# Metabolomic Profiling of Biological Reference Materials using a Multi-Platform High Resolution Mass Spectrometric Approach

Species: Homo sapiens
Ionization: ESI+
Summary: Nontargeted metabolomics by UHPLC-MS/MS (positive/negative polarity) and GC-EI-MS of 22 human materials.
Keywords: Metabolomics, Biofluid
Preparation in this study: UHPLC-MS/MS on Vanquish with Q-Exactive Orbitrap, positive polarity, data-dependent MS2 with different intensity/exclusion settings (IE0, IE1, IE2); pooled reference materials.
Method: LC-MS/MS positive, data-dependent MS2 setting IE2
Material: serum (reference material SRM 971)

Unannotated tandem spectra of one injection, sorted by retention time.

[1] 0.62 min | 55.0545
51.0232	2
53.0025	15
53.0389	40
55.0545	100

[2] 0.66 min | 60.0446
54.0058	1
60.0446	100

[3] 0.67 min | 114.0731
72.0806	3
72.9370	100
73.0466	3
90.9475	65
91.0572	13
108.9581	18

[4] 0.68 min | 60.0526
54.0059	1
57.0794	1
60.0527	100

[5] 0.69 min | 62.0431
59.5214	4
62.0432	100

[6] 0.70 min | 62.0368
59.5214	6
62.0368	100

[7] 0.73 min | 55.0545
51.0233	2
53.0025	17
53.0389	34
55.0545	100

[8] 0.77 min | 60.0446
60.0446	100
60.0527	89
60.0810	67

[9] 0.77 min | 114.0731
72.0808	2
72.9370	100
73.0467	4
90.9475	63
91.0572	14
108.9581	18

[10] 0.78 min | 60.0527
59.9614	1
60.0446	100
60.0527	91
60.0810	66

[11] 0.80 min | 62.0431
52.5547	3
58.4810	3
59.5211	8
62.0432	100

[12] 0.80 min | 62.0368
51.5377	4
62.0369	100

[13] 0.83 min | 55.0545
51.0233	2
53.0025	17
53.0389	35
55.0545	100

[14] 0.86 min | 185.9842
85.0284	78
114.0549	100
126.0549	50

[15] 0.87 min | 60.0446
58.9328	1
59.9304	1
60.0446	100
60.0527	91
60.0810	58

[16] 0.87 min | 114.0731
72.0808	3
72.9371	100
73.0467	3
90.9476	65
91.0573	13
108.9582	17

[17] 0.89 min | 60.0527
54.0057	1
60.0527	100

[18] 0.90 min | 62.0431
57.1223	3
57.3071	3
59.5214	5
59.8246	4
62.0432	100

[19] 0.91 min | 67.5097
55.0072	5
56.9651	100
59.1354	6
65.0387	7
67.5100	12

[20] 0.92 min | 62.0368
51.2536	4
57.8262	4
59.5213	7
62.0369	100

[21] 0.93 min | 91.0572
61.0107	3
62.9898	5
65.0387	4
72.9371	100
73.0468	24
79.0208	7
81.0001	4
91.0533	14
91.0581	89

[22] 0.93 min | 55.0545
51.0232	2
53.0025	20
53.0389	37
55.0545	100

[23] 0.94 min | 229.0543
116.9661	15
126.9510	6
144.9611	100
187.0077	22
229.0537	5

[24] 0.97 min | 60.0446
54.0059	1
60.0446	100

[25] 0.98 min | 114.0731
72.0808	3
72.9370	100
73.0466	3
90.9475	65
91.0572	12
108.9581	17

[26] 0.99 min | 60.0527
59.9304	1
60.0446	100
60.0527	92
60.0810	64

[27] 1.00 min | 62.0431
59.5212	4
62.0432	100

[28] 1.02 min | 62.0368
50.4964	4
53.0644	4
59.5212	7
62.0368	100

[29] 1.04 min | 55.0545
51.0231	1
53.0025	15
53.0389	35
55.0545	100

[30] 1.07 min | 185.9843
84.0442	37
85.0283	100
100.0179	29
113.9638	38
114.0550	90
114.0657	30
126.0548	79

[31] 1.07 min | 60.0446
60.0446	96
60.0527	100
60.0810	60

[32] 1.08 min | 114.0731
72.0807	3
72.9370	100
73.0467	3
90.9475	66
91.0572	12
108.9581	17

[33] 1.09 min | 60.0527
54.0057	1
60.0527	100

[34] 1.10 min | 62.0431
52.7399	3
53.2488	3
62.0432	100

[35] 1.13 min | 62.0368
55.4092	4
59.5213	6
62.0369	100

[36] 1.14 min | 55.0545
51.0231	2
53.0025	19
53.0389	37
55.0545	100

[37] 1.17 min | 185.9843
85.0281	100
114.0547	73
126.0548	72
145.9071	34
160.9451	34

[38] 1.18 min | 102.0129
60.0446	14
60.9867	5
60.9955	5
78.9970	14
79.0057	4
84.0112	2
84.0888	2
85.0282	3
87.0678	17
97.0075	100

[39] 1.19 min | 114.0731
72.0807	3
72.9371	100
73.0466	3
86.0712	2
90.9476	66
91.0572	12
108.9581	16

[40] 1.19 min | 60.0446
54.0059	1
60.0446	100

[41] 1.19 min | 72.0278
51.0164	2
51.5148	5
53.0388	4
55.0545	96
56.0497	3
57.0575	32
58.9980	4
59.5213	14
59.9988	13
60.0216	59
60.5201	100
60.9579	15
60.9955	20
68.5263	9
69.0268	32
69.5252	58
72.0278	64

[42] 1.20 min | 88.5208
56.9650	100
60.9579	76
61.0396	6
68.0076	6
69.9831	6
70.0651	17
70.9798	14
75.9447	20
77.0127	18
79.0179	5
86.0182	19

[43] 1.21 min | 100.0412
58.9608	3
58.9980	100
77.0082	69
82.0136	85
95.0188	14

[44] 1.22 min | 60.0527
54.0060	1
56.9649	2
60.0527	100

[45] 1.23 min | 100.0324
56.9650	4
58.9607	3
58.9980	100
77.0082	60
82.0136	98
95.0188	13

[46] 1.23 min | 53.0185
51.0232	100

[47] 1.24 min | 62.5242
50.5161	4
58.9980	21
59.5213	100
59.9988	5
60.0216	16
60.5202	7

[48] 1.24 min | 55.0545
51.0233	2
53.0025	17
53.0389	37
55.0545	100

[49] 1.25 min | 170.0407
56.9650	8
86.9926	30
95.0038	4
100.0241	8
100.9907	6
105.0032	100
107.9596	18
119.0299	14
123.0136	35
126.0918	6
128.0191	61
128.9505	6
128.9862	7
129.0201	28
137.0404	12
146.0296	13
146.9960	7
147.0243	52
147.0498	23
160.0451	8
165.0355	14
165.0603	12

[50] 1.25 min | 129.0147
55.9346	6
56.9650	4
68.9821	5
69.9828	22
82.0136	2
83.0142	21
86.9926	14
87.9932	48
100.0242	10
101.0250	100
105.0032	24
106.0039	97
111.0093	11
118.0348	5
119.0364	42
123.0137	7
124.0145	26

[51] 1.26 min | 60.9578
56.9650	18
60.9579	100

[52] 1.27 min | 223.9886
116.9660	6
139.9822	7
142.9817	2
156.9973	15
159.0129	3
162.9938	3
182.0292	2
185.0286	2
190.9883	12
197.0284	4
199.0441	17
200.9720	7
201.0597	6
218.9832	100

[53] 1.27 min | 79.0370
56.9650	100
58.5047	6
67.5099	26
76.5151	32

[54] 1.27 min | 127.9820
58.9977	2
68.9822	33
82.0136	32
86.9926	62
100.0242	100
105.0032	83
110.0085	15
118.0347	39
123.0137	17

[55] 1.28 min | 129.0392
55.9346	6
56.9651	3
59.9984	2
68.9821	6
69.9828	24
83.0142	22
86.9926	13
87.9932	49
100.0243	10
101.0250	100
105.0032	28
106.0039	97
111.0093	11
118.0347	5
119.0364	45
123.0138	6
124.0146	23

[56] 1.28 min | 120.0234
56.9651	2
60.9381	2
60.9865	4
60.9955	5
78.9969	9
79.0057	6
84.0112	7
97.0075	65
100.0242	3
102.0218	64
120.0236	100

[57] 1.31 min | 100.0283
57.9350	2
58.9606	2
58.9980	80
77.0082	43
82.0136	100
95.0189	8

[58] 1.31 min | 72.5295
53.0389	4
55.0545	100
57.0575	3
60.5201	29
60.9578	6
60.9955	7
69.5251	18

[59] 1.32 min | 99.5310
56.9651	10
57.9350	4
58.9608	3
58.9980	84
69.0338	2
77.0082	45
82.0136	100
95.0187	8
97.0075	5

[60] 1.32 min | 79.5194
56.9650	100
58.5047	4
59.5213	3
67.5099	26
71.0290	5
76.5151	29

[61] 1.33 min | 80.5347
53.0025	13
53.0389	44
56.9650	19
58.9610	17
58.9980	17
59.9611	5
59.9988	2
60.0216	11
60.9579	100
60.9866	3
60.9956	3
62.0239	3
62.9899	4
65.0388	4
66.0467	3
69.0237	4
69.0271	8
71.0291	88
72.0278	24
72.0313	3
77.0083	10
78.9970	7

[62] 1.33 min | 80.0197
53.0025	13
53.0388	6
56.9650	100
58.9610	17
58.9980	11
59.9612	3
60.0215	6
61.0397	3
62.0238	5
68.0079	3
68.0116	9
69.0270	3
71.0291	97
77.0082	10
77.0127	12
77.0168	9

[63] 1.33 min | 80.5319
53.0025	15
53.0389	41
56.9650	16
58.9610	17
58.9980	10
59.9611	6
59.9987	3
60.0216	9
60.9578	100
62.9899	7
65.0387	3
66.0464	3
69.0237	3
69.0271	7
71.0290	98
72.0278	36
77.0083	14
78.0091	4
78.0290	2
78.9971	11
79.0057	4
